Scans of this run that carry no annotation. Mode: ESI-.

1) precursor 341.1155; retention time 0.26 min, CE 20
164.046(1.000), 330.043(0.606), 164.060(0.279), 187.051(0.273), 179.072(0.213), 101.033(0.167), 315.010(0.146), 315.026(0.140), 200.041(0.133), 156.004(0.126), 325.092(0.126)

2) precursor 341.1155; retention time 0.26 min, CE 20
132.040(1.000), 187.031(0.993), 179.076(0.808), 178.999(0.685), 101.025(0.671), 283.166(0.603), 164.047(0.548), 164.036(0.534), 215.037(0.534), 314.993(0.479), 135.038(0.384), 151.975(0.356), 166.049(0.343), 209.051(0.343), 199.049(0.288), 241.044(0.288), 317.183(0.288), 191.051(0.274), 328.096(0.274), 151.003(0.260), 143.037(0.247), 192.976(0.247)

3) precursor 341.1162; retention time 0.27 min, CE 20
179.075(1.000), 215.031(0.986), 133.028(0.811), 259.019(0.723), 164.050(0.439), 315.017(0.432), 238.070(0.284), 330.053(0.216), 187.036(0.209), 330.036(0.196), 132.023(0.189), 102.028(0.169), 287.018(0.162), 222.077(0.155), 151.005(0.142), 214.023(0.135), 179.000(0.122), 243.029(0.122), 329.027(0.122)

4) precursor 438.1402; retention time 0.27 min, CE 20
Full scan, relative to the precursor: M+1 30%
173.060(1.000), 191.108(0.741), 195.071(0.741), 205.077(0.667)

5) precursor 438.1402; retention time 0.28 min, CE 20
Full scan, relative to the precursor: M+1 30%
159.090(1.000), 220.104(0.658)

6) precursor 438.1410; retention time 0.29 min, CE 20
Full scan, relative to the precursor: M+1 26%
156.055(1.000), 236.948(0.553)

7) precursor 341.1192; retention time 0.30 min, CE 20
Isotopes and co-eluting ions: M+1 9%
315.015(1.000), 215.032(0.956), 187.034(0.448), 178.997(0.392), 133.028(0.387), 193.988(0.320), 185.021(0.298), 201.019(0.293), 151.012(0.238), 178.012(0.221), 179.066(0.210), 124.988(0.188), 150.997(0.188), 158.036(0.166), 186.043(0.160), 249.091(0.160), 298.005(0.160), 329.042(0.160), 179.080(0.149), 242.011(0.149), 174.026(0.144), 203.036(0.144), 153.962(0.138), 311.095(0.133), 240.069(0.127), 297.008(0.127), 135.039(0.116), 214.029(0.110), 256.040(0.110), 330.026(0.105), 186.025(0.099)

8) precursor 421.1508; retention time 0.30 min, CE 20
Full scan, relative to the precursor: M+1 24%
185.054(1.000)

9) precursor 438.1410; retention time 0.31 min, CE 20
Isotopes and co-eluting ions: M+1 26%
227.070(1.000), 180.981(0.861)

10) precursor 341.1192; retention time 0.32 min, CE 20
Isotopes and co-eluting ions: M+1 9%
158.033(1.000), 315.018(0.946), 187.039(0.821), 164.061(0.793), 329.034(0.766), 287.022(0.459), 148.021(0.387), 166.995(0.378), 164.044(0.369), 173.025(0.306), 243.019(0.306), 213.014(0.297), 145.059(0.261), 133.031(0.243), 169.042(0.243), 179.070(0.243), 216.992(0.243), 112.986(0.216), 124.981(0.216), 164.121(0.216), 330.057(0.216), 179.009(0.207), 215.029(0.189), 201.018(0.180), 214.026(0.180), 215.051(0.180), 301.032(0.180), 175.041(0.171), 137.020(0.162), 178.930(0.162), 187.051(0.162), 197.022(0.162), 255.280(0.162)

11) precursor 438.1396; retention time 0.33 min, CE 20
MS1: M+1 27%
304.124(1.000), 308.927(0.629), 212.920(0.426)

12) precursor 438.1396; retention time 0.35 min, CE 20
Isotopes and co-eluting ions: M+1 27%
219.984(1.000), 186.880(0.656)

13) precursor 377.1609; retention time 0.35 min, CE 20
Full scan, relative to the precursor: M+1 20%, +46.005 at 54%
119.931(1.000)

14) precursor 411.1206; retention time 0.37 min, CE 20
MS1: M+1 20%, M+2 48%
325.106(1.000), 206.966(0.434), 195.086(0.263)

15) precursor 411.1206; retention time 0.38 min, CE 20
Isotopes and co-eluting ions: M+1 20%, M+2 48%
281.045(1.000)

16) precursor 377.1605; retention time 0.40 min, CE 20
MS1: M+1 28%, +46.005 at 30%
286.991(1.000)

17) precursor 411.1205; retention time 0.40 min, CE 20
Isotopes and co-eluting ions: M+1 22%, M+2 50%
300.037(1.000), 293.994(0.603), 346.927(0.427)

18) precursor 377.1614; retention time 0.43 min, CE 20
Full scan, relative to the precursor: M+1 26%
203.100(1.000), 197.093(0.946), 215.121(0.848), 173.099(0.707), 215.100(0.707), 173.087(0.511), 172.096(0.380), 157.063(0.370), 263.144(0.359), 143.040(0.326), 215.155(0.326), 259.094(0.304), 223.061(0.261), 146.071(0.228), 217.950(0.196)

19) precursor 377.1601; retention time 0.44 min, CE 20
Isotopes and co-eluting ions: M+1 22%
233.106(1.000), 198.004(0.958), 254.001(0.936), 173.095(0.787), 256.982(0.766), 159.078(0.511), 259.109(0.511)

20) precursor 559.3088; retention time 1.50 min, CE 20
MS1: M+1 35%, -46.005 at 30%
131.032(1.000), 258.999(0.769)

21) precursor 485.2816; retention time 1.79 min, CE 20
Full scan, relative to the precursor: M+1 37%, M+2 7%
485.278(1.000), 469.245(0.116), 280.124(0.064), 470.264(0.045), 453.215(0.027), 428.212(0.019), 421.329(0.018), 413.204(0.014), 281.126(0.013), 471.264(0.013), 476.905(0.011), 422.308(0.010), 421.290(0.009), 429.212(0.008), 413.182(0.007), 349.223(0.007), 405.260(0.007), 414.194(0.007), 442.220(0.006), 476.540(0.005)

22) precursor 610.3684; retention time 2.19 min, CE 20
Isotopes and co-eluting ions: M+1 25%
171.141(1.000), 199.140(0.562), 411.183(0.236), 550.338(0.146), 551.354(0.146)

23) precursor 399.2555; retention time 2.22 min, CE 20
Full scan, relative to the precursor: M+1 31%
399.257(1.000), 299.193(0.048), 358.187(0.024), 300.194(0.021)

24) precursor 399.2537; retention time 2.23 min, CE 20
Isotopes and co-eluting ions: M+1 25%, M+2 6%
399.252(1.000), 299.209(0.024)

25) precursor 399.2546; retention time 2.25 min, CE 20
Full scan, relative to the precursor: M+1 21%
399.258(1.000), 213.168(0.108), 299.203(0.071), 152.887(0.045), 317.212(0.039), 159.128(0.035)

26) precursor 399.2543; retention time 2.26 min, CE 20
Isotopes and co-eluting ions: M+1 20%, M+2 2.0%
299.200(1.000), 274.826(0.833), 241.211(0.722), 246.929(0.695), 286.112(0.667), 342.208(0.556)

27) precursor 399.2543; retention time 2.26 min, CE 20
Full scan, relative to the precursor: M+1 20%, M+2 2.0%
399.250(1.000), 228.789(0.091), 274.206(0.091), 344.833(0.080)

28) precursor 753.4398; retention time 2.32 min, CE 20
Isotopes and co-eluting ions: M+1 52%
277.220(1.000), 211.136(0.954), 278.225(0.229), 707.429(0.224), 708.461(0.224), 377.269(0.163), 211.157(0.158), 603.333(0.148), 278.243(0.128), 609.668(0.117), 281.100(0.092)

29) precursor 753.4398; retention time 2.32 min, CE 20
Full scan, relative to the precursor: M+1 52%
277.218(1.000), 211.139(0.561), 211.124(0.283), 212.129(0.117), 707.423(0.104), 195.818(0.082), 708.447(0.082), 179.053(0.076), 342.769(0.063), 278.208(0.060), 278.224(0.057), 431.234(0.057), 449.232(0.057), 212.144(0.052), 253.080(0.052), 311.927(0.049)

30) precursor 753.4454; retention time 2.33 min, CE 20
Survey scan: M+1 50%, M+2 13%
277.218(1.000), 211.132(0.648), 447.222(0.353), 211.148(0.186), 708.446(0.115), 212.127(0.110), 430.218(0.089), 707.427(0.073), 144.174(0.069), 748.514(0.062), 213.137(0.055), 254.098(0.048), 278.226(0.048), 179.983(0.044)

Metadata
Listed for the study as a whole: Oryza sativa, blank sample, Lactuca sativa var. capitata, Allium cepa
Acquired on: Waters Xevo G2 Q-Tof
Sample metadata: organism: Helianthus annuus; growth med: soil (promix and vermiculite); cultivar: Coconut ice; tissue: leaf, stem
Title: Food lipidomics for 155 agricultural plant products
